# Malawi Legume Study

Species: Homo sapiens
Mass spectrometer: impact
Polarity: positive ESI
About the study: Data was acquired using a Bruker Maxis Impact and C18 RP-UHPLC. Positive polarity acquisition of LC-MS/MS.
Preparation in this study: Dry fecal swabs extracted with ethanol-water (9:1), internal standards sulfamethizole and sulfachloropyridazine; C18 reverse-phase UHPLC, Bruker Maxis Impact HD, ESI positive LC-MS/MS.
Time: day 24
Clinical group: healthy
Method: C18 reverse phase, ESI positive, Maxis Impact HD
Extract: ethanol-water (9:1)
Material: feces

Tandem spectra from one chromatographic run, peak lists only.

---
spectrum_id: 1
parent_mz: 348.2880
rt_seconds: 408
mz: [81.0742,136.9421,140.0723,191.1091,195.0114,221.9404,267.1656,278.1081,285.1801,294.9469,301.1930,302.0812,303.1860,305.1690,307.2268,317.1792,321.2000,339.2184,342.2811,344.2127,346.2063,348.2861]
height: [5,4,4,4,3,2,5,3,9,3,3,3,32,3,3,3,4,4,5,3,6,100]

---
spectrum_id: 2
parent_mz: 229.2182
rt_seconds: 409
mz: [75.0492,81.0750,83.0541,83.0895,85.0689,85.1062,86.1084,87.0481,89.0646,95.0899,96.0961,97.0682,97.1059,101.0628,103.0792,109.1072,111.0827,111.1196,117.0957,121.0718,121.1045,123.1197,131.0078,131.1094,135.1196,136.1280,139.1172,145.1245,153.1325,159.1418,163.1362,167.1965,173.1602,177.1611,209.1900,229.2188]
height: [3,4,2,7,1,17,1,1,14,3,1,1,4,4,15,2,2,2,8,1,2,3,1,2,3,1,1,4,1,3,1,1,2,1,2,100]

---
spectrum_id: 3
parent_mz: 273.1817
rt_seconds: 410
mz: [89.0661,97.0726,109.1021,112.0877,116.1201,121.0388,126.1377,131.8291,139.1161,211.0338,213.2045,230.2026,230.2257,238.2337,238.9780,260.1750,273.1809]
height: [3,3,7,3,3,3,3,7,3,3,6,3,10,5,2,3,100]

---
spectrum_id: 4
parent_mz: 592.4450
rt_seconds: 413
mz: [86.1001,104.1108,109.1077,112.1239,121.0291,125.0049,133.1083,150.1304,165.0762,167.0377,180.1026,184.0551,184.0751,187.0457,197.0419,210.9691,213.1162,252.2669,256.0868,264.2666,274.0906,276.0963,301.1563,303.1839,313.7244,339.2187,343.1602,345.1836,357.4391,371.1426,522.1431,530.9974,540.1591,549.5466,567.3732,590.4506]
height: [10,100,8,9,10,29,11,9,9,14,11,16,73,8,10,8,9,9,13,18,45,8,9,10,8,14,25,8,11,8,8,10,9,10,8,11]

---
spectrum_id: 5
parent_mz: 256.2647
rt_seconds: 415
mz: [83.0923,88.0790,96.0843,126.0392,133.9754,150.0183,156.1017,158.1552,162.1215,165.0970,166.9839,178.9854,179.0172,208.0087,229.0849,235.0131,236.1543,237.2174,244.1548]
height: [30,100,45,62,37,27,40,28,37,37,27,55,32,28,32,35,48,37,55]

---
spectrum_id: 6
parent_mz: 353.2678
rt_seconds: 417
mz: [93.0266,107.0272,110.1075,115.0815,119.0940,127.1358,153.1318,174.9966,184.0750,191.1850,199.1700,220.2058,223.0472,232.1316,235.1359,245.2233,262.2518,265.2674,269.1609,285.1470,291.1523,293.2387,293.2797,299.0816,311.1812,311.2883,313.2843,314.0602,315.1953,331.3089,333.1305,335.2159,351.2878,353.2702]
height: [7,7,4,5,5,4,6,7,15,4,5,4,6,8,3,4,4,9,7,4,3,4,5,5,6,5,4,5,6,8,4,5,11,100]

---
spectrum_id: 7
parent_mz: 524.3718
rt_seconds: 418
mz: [75.0497,83.0866,86.1027,87.1087,88.0091,104.1116,105.1180,106.0583,125.0021,136.9344,183.9005,184.0754,186.1240,198.9756,253.0359,257.2413,258.1057,279.0419,329.1971,339.2860,341.3090,342.3054,343.3085,350.3711,358.2640,359.2531,399.2717,421.2841,478.2688,487.1898,506.3511,522.3127,522.3467,522.3947,522.6010,524.3665]
height: [3,3,3,5,3,28,3,3,3,3,4,67,3,3,3,3,4,3,6,4,20,9,3,3,5,3,4,7,3,3,8,4,6,7,4,100]

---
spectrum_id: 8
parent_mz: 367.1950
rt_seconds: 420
mz: [81.0725,117.0749,122.1002,133.0367,139.0371,154.9432,165.0076,175.1524,176.1108,181.0526,184.0785,209.1310,211.0970,215.0638,245.1127,267.0950,311.2318,317.0997,322.3220,331.2205,351.2619,365.1349,367.1952]
height: [7,6,7,5,6,8,5,6,6,7,10,6,6,7,5,14,5,7,12,7,9,30,100]

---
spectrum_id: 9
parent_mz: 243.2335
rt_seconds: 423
mz: [83.0911,85.0315,85.1053,89.0651,95.0886,97.0743,97.1100,99.1203,103.0789,107.0832,117.0738,123.0908,125.1357,129.0959,131.0071,131.1129,145.1257,153.1299,163.1522,167.1406,173.1575,181.1622,187.1664,191.1808,197.9431,200.1504,207.2108,223.2029,227.1972,243.2344]
height: [14,4,16,10,7,4,4,3,6,6,5,3,3,4,4,3,4,8,8,3,7,4,5,5,3,5,8,11,6,100]

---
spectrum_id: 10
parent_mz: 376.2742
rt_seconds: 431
mz: [93.0682,95.0923,109.0701,112.0339,112.9948,123.1146,130.9925,138.0955,176.1055,223.0482,240.0317,244.1539,247.2455,248.2355,253.1529,265.2019,265.2572,279.1687,284.2606,287.1606,306.7055,319.3129,321.2152,325.8098,331.2202,335.2996,339.2241,339.2908,340.2360,340.2860,352.1767,357.2000,357.2369,357.2960,374.2165,376.2727]
height: [6,11,6,9,7,7,10,9,6,9,7,12,5,6,6,6,11,5,5,6,7,14,13,10,6,6,54,5,5,6,5,5,19,5,7,100]

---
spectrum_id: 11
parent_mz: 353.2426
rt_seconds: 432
mz: [77.0103,81.0771,83.0921,93.0729,99.0702,118.0882,125.1015,159.1171,163.1508,170.2093,184.0730,213.1874,230.1509,241.1114,255.2254,264.2700,331.2764,331.3105,333.1473,338.3458,346.7176,351.1746,351.2270,351.2883,353.2470]
height: [9,9,7,7,6,15,6,12,7,6,18,6,7,6,6,11,5,12,7,5,6,5,13,9,100]

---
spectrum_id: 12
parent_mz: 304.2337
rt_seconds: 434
mz: [83.0906,89.0644,107.0790,228.9805,245.2323,259.1205,269.0735,299.1659,302.3026,304.2323]
height: [18,24,23,31,23,19,19,19,25,100]

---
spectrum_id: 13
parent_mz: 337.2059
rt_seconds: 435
mz: [80.9537,85.1087,152.9981,166.9804,171.0294,176.9876,182.0026,184.0732,214.1399,218.0222,257.7959,259.9414,265.0769,265.2451,267.0730,267.0983,269.0872,292.1121,296.1519,303.2323,319.1922,333.1448,335.2288,337.2018]
height: [35,52,24,36,41,33,33,100,29,26,35,32,24,36,27,44,74,24,35,26,44,27,24,67]

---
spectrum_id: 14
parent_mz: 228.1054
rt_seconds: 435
mz: [108.0611,126.0737,136.0886,140.0508,154.1013,164.1218,165.1013,165.1301,168.1405,169.0512,170.0749,182.1321,198.1059,199.0772,199.1148,210.2036,214.0958,217.1555,228.1046]
height: [5,4,6,4,8,7,8,4,5,3,4,16,6,4,3,4,3,3,100]

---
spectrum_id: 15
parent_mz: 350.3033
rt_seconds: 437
mz: [85.1090,90.9841,151.1592,184.0720,185.0692,191.1762,193.1531,207.0607,213.1608,229.9841,262.2738,263.2569,280.8913,311.6880,323.2247,336.3336,337.2083,343.7825,348.4181,350.3054]
height: [5,5,5,15,4,4,3,3,3,4,11,3,3,4,3,4,4,3,3,100]

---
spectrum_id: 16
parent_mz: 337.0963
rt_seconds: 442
mz: [118.9641,151.1118,159.1249,184.0813,190.1701,225.1942,249.2259,277.2118,280.3000,295.2879,313.1698,320.8516,323.7085,326.2595,335.2231,335.3070]
height: [30,29,30,39,24,52,41,26,38,35,36,33,58,50,29,100]

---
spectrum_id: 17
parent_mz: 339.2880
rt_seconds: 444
mz: [95.0897,111.1225,135.1221,141.0730,151.1539,167.1392,171.1416,176.1505,184.0418,184.0749,187.0758,193.0828,195.1337,207.2093,223.2105,236.2375,237.2168,245.2254,253.2139,255.2333,263.2470,264.2597,266.2852,266.8485,272.8893,283.1214,297.3012,321.3017,323.2846,337.0133,337.0554,337.1035,337.2050,337.2729,339.2899]
height: [2,2,1,1,2,2,1,2,2,8,2,2,2,2,1,2,2,1,2,1,1,3,1,1,1,1,1,1,2,2,1,22,2,16,100]

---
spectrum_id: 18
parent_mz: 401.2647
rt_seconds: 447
mz: [85.0699,85.1077,95.0882,101.1003,103.0234,120.0848,131.0525,131.0854,140.0729,144.0163,148.0123,166.0914,167.0917,172.1274,177.0964,200.0748,211.1293,255.1141,257.2469,303.1134,317.1788,327.2281,331.1344,335.1779,337.1133,343.2850,346.1628,352.2489,353.1887,356.2732,371.1888,385.3294,393.9709,399.2258,399.3049,401.2635]
height: [8,10,7,7,7,66,11,6,5,5,9,75,6,6,6,5,6,5,5,5,6,30,6,6,5,5,8,6,8,9,7,5,6,5,12,100]

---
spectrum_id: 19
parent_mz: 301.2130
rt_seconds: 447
mz: [81.0767,83.0878,84.0553,84.0935,85.0704,97.1075,98.1087,103.0797,110.1089,111.0425,123.1211,125.0975,126.1403,142.1746,159.1381,165.1660,166.1679,183.1012,191.1136,192.1690,222.2309,235.1302,240.2409,241.2416,257.2503,257.3030,258.2520,259.2548,259.7068,265.2770,275.2662,276.2623,277.2513,299.2790,299.3099,301.2122]
height: [1,1,1,1,1,2,1,1,1,1,1,1,1,1,1,1,1,1,1,1,1,1,5,1,5,1,14,3,1,1,1,6,1,1,1,100]

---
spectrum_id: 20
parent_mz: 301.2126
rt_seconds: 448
mz: [81.0764,83.0912,85.1050,86.1194,95.0958,97.1066,101.0660,103.0799,117.0989,125.0978,129.1625,131.1096,138.1211,138.1387,147.9565,153.0226,153.1299,163.1498,165.1375,181.1602,187.1713,234.2177,239.2388,240.2181,240.2425,257.2559,258.2519,259.2653,275.2583,276.2011,276.2650,277.2581,278.2713,284.6962,299.1330,301.2126]
height: [1,1,2,1,1,2,1,1,1,1,1,1,1,1,1,1,1,1,1,1,1,1,2,1,6,2,10,3,1,1,5,1,1,1,1,100]

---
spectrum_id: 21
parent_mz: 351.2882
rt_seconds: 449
mz: [184.0783,203.1499,292.2620,313.2880,316.1229,351.2879]
height: [1,1,1,1,1,100]

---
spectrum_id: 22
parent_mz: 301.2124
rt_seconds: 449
mz: [112.1231,121.1063,139.1093,154.1299,156.1555,164.1617,180.1848,195.1468,240.1766,240.2382,241.2520,253.8534,256.2616,257.2424,257.9428,258.2548,259.2496,260.2604,263.2416,275.2671,276.2624,277.2568,283.2567,299.2706,301.2125]
height: [6,8,8,4,7,8,6,7,9,14,5,4,6,10,4,56,11,4,5,9,19,7,5,5,100]

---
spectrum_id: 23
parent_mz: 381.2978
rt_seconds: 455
mz: [102.1045,121.1123,140.9863,145.0000,148.9737,149.1340,153.0031,154.0234,157.0203,169.0184,173.0613,185.0081,187.0430,189.0064,195.0734,197.0674,198.1391,199.0304,203.0259,225.0511,241.0744,285.1053,303.3165,321.3090,338.3477,339.1848,340.1855,341.1890,342.1219,357.1913,358.1874,359.1317,359.1877,360.1878,379.2772,381.2991]
height: [6,5,8,4,5,7,7,5,4,5,7,4,4,14,5,4,7,8,11,6,7,5,5,5,14,22,6,6,6,46,6,4,27,4,4,100]

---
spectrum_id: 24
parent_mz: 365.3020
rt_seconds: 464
mz: [99.1237,139.1493,149.0259,168.0696,210.0352,236.2207,239.1189,323.9378,363.1949,363.3161,365.3021]
height: [19,8,12,9,6,6,7,6,4,11,100]

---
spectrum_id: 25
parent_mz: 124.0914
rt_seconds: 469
mz: [83.0585,124.0904]
height: [3,100]

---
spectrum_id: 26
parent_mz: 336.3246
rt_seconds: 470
mz: [81.0740,95.0913,100.0787,105.0746,109.1046,111.1221,121.1057,123.0904,123.1257,125.0022,135.0913,139.0904,149.1357,155.1087,177.1616,184.0763,185.0744,191.1589,203.8832,204.8378,223.1744,229.1979,233.1868,242.8360,254.2548,276.1514,301.3029,317.2907,317.6844,319.3016,320.3076,326.8994,327.9140,333.7651,334.2828,336.3224]
height: [14,40,14,19,37,34,26,26,18,17,17,32,14,19,19,17,19,19,18,20,14,19,14,15,22,22,43,46,16,40,45,23,24,14,20,100]

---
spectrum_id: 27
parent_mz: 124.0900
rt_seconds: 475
mz: [116.9734,118.9745,124.0908]
height: [4,4,100]

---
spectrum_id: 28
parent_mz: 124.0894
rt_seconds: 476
mz: [78.9894,81.0710,116.9765,124.0902]
height: [4,6,12,100]

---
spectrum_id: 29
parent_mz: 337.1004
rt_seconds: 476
mz: [82.9484,83.0906,123.0915,131.0869,149.1108,184.0786,184.9090,208.8948,235.1355,248.9516,249.1317,264.2722,317.3060,318.3147,318.6934,325.1772,329.2607,334.8934,335.1111,335.2049,335.3017,337.1053]
height: [4,3,10,5,5,11,7,4,5,4,5,4,9,5,4,4,4,3,5,3,5,100]

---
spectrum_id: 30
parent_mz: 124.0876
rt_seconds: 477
mz: [92.9402,124.0893]
height: [5,100]

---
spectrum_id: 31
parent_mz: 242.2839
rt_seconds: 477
mz: [83.0912,144.0115,163.9069,165.0942,208.0255,242.2876]
height: [11,10,7,7,5,100]

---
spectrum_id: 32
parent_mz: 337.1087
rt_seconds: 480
mz: [109.0979,122.0893,123.1214,140.0783,174.8498,176.1010,184.0772,191.0720,210.2273,241.0983,257.1024,279.0775,282.8699,317.2913,334.8934,335.1442,335.2228,335.3021,337.1048]
height: [4,5,4,4,3,4,7,3,4,4,3,5,5,8,6,3,5,17,100]

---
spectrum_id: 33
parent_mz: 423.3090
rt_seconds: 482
mz: [86.1001,96.0913,116.9926,137.1313,150.0744,150.1410,156.0773,157.0154,158.0155,165.0929,167.0408,170.1521,174.0034,180.1056,184.9916,189.0096,192.0305,205.0188,205.0878,209.0851,213.0398,220.0943,221.0792,223.0885,342.2618,352.8076,359.1785,361.2010,377.2403,378.2352,395.2403,400.2485,412.2728,421.2247,421.3338,423.3105]
height: [16,8,8,8,7,11,8,7,11,9,7,12,9,7,8,14,10,9,7,9,8,8,7,9,10,7,7,17,20,15,18,9,11,39,19,100]

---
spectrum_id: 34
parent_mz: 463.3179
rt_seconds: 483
mz: [133.0013,166.0896,174.1185,174.9682,181.0577,183.0419,198.0840,201.0527,226.9603,242.8523,289.2174,312.8420,331.2137,336.9583,341.2744,359.7138,362.1068,366.7764,395.2401,395.3680,400.1616,400.2423,423.2556,449.2558,460.9517,461.2081,461.2983,461.3623,463.3123]
height: [7,5,8,6,7,6,6,8,7,8,5,7,5,7,9,5,5,5,10,7,5,12,5,6,8,8,6,14,100]

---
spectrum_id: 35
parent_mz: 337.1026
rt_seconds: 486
mz: [95.0878,109.1030,111.1207,184.0497,184.0774,200.8627,234.1897,250.2523,256.2617,275.1254,296.1540,298.2803,298.3090,315.1583,317.2110,317.2733,317.3079,318.3126,322.1181,327.9102,335.0834,335.2129,335.3176,337.1038]
height: [5,6,5,9,10,6,5,4,7,4,4,10,37,5,4,4,10,8,4,4,4,4,12,100]

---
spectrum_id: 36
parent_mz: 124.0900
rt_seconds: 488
mz: [115.9730,124.0912]
height: [3,100]

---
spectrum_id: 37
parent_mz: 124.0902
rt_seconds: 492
mz: [84.0463,107.0644,109.0000,124.0908]
height: [3,3,3,100]

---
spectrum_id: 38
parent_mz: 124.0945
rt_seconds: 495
mz: [84.0490,115.9675,124.0912]
height: [2,3,100]

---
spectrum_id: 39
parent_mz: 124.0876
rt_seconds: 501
mz: [83.0630,107.0652,115.9702,124.0899]
height: [4,2,3,100]

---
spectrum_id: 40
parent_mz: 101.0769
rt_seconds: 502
mz: [101.0396,101.0745]
height: [10,100]
